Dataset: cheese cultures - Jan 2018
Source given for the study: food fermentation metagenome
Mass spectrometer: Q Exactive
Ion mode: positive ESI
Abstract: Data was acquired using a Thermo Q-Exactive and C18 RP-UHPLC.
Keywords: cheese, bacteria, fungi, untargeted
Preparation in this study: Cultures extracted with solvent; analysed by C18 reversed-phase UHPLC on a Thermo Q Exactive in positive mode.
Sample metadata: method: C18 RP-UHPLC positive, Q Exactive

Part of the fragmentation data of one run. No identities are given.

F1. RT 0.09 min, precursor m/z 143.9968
56.9653 37
70.0128 44
79.0181 221
84.9598 999
88.0232 103
97.0076 89
102.9703 197
120.0236 329
120.9808 63
122.0192 453

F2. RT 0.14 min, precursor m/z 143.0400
56.9653 48
70.0128 83
79.0181 523
84.9598 999
88.0232 255
97.0077 159
102.0130 80
102.9703 179
120.0236 894
120.9810 52

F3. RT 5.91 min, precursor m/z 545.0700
70.0655 124
155.0639 140
259.0392 483
277.0488 197
314.0800 131
342.0587 999
343.0611 89
360.0692 731
501.0764 426
545.0674 711

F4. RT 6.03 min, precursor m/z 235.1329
71.0859 999
81.0339 196
99.0807 384
119.0494 243
123.0440 517
137.0597 282
151.0754 313
179.1068 573
207.1383 563
235.1358 653

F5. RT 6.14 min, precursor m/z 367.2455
50.0295 21
70.0656 23
81.0695 20
110.0712 35
195.0991 29
275.2001 32
367.2461 999

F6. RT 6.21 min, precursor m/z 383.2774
84.0808 176
129.1027 34
130.0864 40
321.2767 999
321.3125 33
322.2795 61
343.1552 34
383.2798 776

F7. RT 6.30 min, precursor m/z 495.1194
102.0373 113
112.0214 117
114.0372 94
121.0285 153
185.0379 999
205.0970 216
231.0253 365
257.0411 611
275.0846 150
309.0719 144

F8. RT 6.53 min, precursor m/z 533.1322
100.0214 489
114.0372 669
142.0298 716
211.0519 440
225.0666 964
228.0116 803
299.0821 334
331.0543 403
386.0972 670
533.1315 999

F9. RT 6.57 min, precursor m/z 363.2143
51.9171 15
70.8833 17
109.1008 21
145.0471 22
167.9941 26
193.1217 30
282.0609 23
299.1527 100
345.2390 39
363.2145 999

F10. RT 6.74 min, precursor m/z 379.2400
263.1630 90
279.1632 86
297.1748 739
315.1837 999
316.7442 86
339.2141 488

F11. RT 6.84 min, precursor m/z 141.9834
56.9653 84
70.0129 204
79.0181 999
88.0232 456
102.0338 33
118.9674 107

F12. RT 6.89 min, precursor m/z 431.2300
58.8976 52
97.0921 49
144.0655 65
286.2192 57
293.1770 472
311.1894 999
323.6804 54
328.1868 109
329.2003 626
385.2280 438

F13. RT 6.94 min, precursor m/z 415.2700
119.0857 999
120.0888 41
191.0591 125
209.0701 71
247.0860 38
333.1735 109
415.2667 363

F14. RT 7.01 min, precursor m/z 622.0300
125.9914 196
204.9738 119
245.9368 181
247.9327 119
269.9356 105
289.9441 116
331.9534 133
393.9730 122
540.0042 137
622.0292 999

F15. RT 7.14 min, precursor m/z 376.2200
81.0702 38
105.0699 46
213.1643 40
265.1113 36
283.1201 45
311.1909 190
317.1784 365
335.1891 999
353.2010 248
376.2166 51

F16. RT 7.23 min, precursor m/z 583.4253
155.0104 50
293.1779 438
311.1888 999
312.1933 54
327.1844 166
328.1870 47
329.1994 373
583.4241 72

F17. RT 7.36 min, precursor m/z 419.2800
319.1942 398
337.2048 999
338.2084 82
355.2155 502
356.2202 33
360.2217 72
378.2318 64
419.2770 255

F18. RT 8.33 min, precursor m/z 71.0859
52.7865 127
53.0027 636
53.0391 119
54.0343 999
55.0547 984
57.0580 202
60.1392 145

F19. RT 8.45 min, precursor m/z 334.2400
67.0543 30
81.0702 44
93.0701 51
95.0856 57
109.1014 59
121.1012 51
149.1321 32
275.2378 42
331.1374 41
334.2433 999

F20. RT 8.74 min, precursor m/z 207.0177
115.9641 999
116.9726 39
133.9746 329
156.9906 102
165.1136 34
165.9910 81
184.0016 129

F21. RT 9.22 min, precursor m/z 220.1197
113.9637 167
137.1071 78
137.9228 169
138.9587 345
155.9331 464
156.9694 999
177.1142 72
178.1092 75
179.1172 62
179.9852 146

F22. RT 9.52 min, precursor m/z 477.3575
57.0703 26
235.0526 25
275.2987 22
291.1142 81
347.1781 118
348.1821 28
349.0081 18
390.8185 20
404.2440 30
477.3547 999

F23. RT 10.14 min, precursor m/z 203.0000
74.9298 404
117.9593 999
120.0561 428
120.0799 445
121.0761 520
161.0819 430
161.1066 691
162.1025 953
163.1101 489
186.1021 646

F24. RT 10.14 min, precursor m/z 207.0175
115.9640 999
116.9725 41
133.9746 309
156.9908 116
165.1134 55
165.9908 74
184.0015 140

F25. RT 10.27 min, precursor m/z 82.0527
54.0344 999
55.0375 119
82.0526 595

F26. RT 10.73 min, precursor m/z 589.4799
267.2425 49
355.8171 60
589.4802 999

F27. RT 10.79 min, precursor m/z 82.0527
54.0343 999
56.0500 112
67.0293 103
67.0421 132
82.0528 352

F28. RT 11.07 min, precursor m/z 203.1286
67.0545 47
77.0491 52
90.0355 60
121.0758 100
148.0861 71
162.1024 225
163.0984 96
186.1020 117
187.0980 71
203.1311 999

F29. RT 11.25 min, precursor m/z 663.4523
57.0703 339
59.0497 126
327.0780 301
383.1414 470
439.2031 569
495.2649 999
521.9930 83
551.3267 332
552.3323 85
607.3946 86

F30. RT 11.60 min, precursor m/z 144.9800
62.9295 175
103.9556 130
121.9662 999
144.9821 126

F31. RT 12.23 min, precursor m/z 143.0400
56.9653 73
60.9581 54
70.0129 159
79.0180 846
84.9598 476
88.0232 392
97.0076 184
102.0130 77
102.9702 83
120.0236 999

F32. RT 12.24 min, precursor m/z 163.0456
82.0140 172
84.9599 251
100.0243 999
116.9662 148
118.0349 285
121.9576 130
139.9820 514
140.0297 964
140.9725 130
163.0461 616

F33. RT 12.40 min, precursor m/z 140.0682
56.9653 764
57.9353 97
74.0967 594
80.9452 162
98.9614 61
100.0245 104
114.0891 51
116.9659 525
116.9721 665
140.0682 999

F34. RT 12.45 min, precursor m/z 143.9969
56.9652 44
70.0128 58
79.0180 300
84.9598 999
88.0232 147
97.0076 128
102.9702 178
120.0236 462
120.9808 64
122.0192 509
